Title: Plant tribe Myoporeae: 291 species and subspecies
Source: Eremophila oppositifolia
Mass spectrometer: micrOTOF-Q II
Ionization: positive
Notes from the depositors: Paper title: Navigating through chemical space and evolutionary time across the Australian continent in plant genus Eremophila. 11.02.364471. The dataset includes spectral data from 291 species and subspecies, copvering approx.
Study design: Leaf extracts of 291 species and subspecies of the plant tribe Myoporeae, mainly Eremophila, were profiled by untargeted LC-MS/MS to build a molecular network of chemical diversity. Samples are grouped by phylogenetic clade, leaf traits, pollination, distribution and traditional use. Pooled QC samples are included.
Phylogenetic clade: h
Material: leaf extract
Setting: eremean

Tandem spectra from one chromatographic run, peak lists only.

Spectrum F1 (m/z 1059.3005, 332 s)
DOMINANT, over 60%:
177.0538
MAJOR, 25 to 60%:
339.1096
MINOR, 5 to 25%:
147.0441; 340.1080; 359.1694; 503.1490; 521.1630; 685.1983; 703.2206; 704.2218; 704.3254
TRACE, up to 5%:
341.0917; 515.1800; 685.3068; 686.2808

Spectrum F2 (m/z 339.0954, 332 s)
DOMINANT, over 60%:
177.0542
MAJOR, 25 to 60%:
145.0280
MINOR, 5 to 25%:
81.0343; 85.0271; 178.0560
TRACE, up to 5%:
109.0317; 117.0338; 127.0382

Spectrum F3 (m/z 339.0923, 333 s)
DOMINANT, over 60%:
177.0559
MAJOR, 25 to 60%:
145.0278
MINOR, 5 to 25%:
117.0350; 178.0630
TRACE, up to 5%:
69.0327; 109.0277

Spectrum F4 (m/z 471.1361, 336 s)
DOMINANT, over 60%:
163.0407
MAJOR, 25 to 60%:
71.0477; 85.0275
MINOR, 5 to 25%:
73.0564; 87.0400; 129.0554; 129.0970; 147.0609; 148.0706; 164.0434; 177.0490; 178.0566; 181.0542; 219.0640; 325.0865

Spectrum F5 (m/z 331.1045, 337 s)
DOMINANT, over 60%:
131.0493
MINOR, 5 to 25%:
103.0544; 132.0493

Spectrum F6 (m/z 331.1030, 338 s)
DOMINANT, over 60%:
131.0495
MINOR, 5 to 25%:
103.0551; 132.0518

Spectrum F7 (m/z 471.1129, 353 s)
DOMINANT, over 60%:
163.0388
MAJOR, 25 to 60%:
71.0490; 85.0281
MINOR, 5 to 25%:
129.0554; 147.0645; 164.0446; 177.0560; 181.0468; 325.0916
TRACE, up to 5%:
86.0308; 111.0429

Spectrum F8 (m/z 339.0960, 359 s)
DOMINANT, over 60%:
177.0558
MAJOR, 25 to 60%:
145.0279
MINOR, 5 to 25%:
81.0359; 85.0297; 117.0376; 178.0528
TRACE, up to 5%:
71.0462; 149.0567; 195.0688

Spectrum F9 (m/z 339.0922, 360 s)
DOMINANT, over 60%:
177.0551
MAJOR, 25 to 60%:
145.0267
MINOR, 5 to 25%:
81.0344; 85.0304; 109.0264; 117.0290; 146.0357; 178.0635; 195.0675
TRACE, up to 5%:
69.0365; 149.0735; 303.0269

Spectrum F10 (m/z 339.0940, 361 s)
DOMINANT, over 60%:
177.0542
MAJOR, 25 to 60%:
145.0269
MINOR, 5 to 25%:
81.0339; 117.0336; 178.0574
TRACE, up to 5%:
85.0259

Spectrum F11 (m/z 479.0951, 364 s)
DOMINANT, over 60%:
163.0391; 317.0636
MAJOR, 25 to 60%:
147.0452
MINOR, 5 to 25%:
110.0208; 148.0433; 164.0419; 165.0478; 177.0546; 181.0444; 291.0934; 292.0652; 309.0968; 318.0668; 325.0844; 325.1406; 326.0947
TRACE, up to 5%:
85.0314; 121.0983; 153.1533; 177.0877; 319.0714

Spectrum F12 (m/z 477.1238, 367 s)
DOMINANT, over 60%:
147.0441
MAJOR, 25 to 60%:
317.0616
MINOR, 5 to 25%:
148.0478; 163.0392; 165.0519; 291.0857; 309.0991; 325.0966
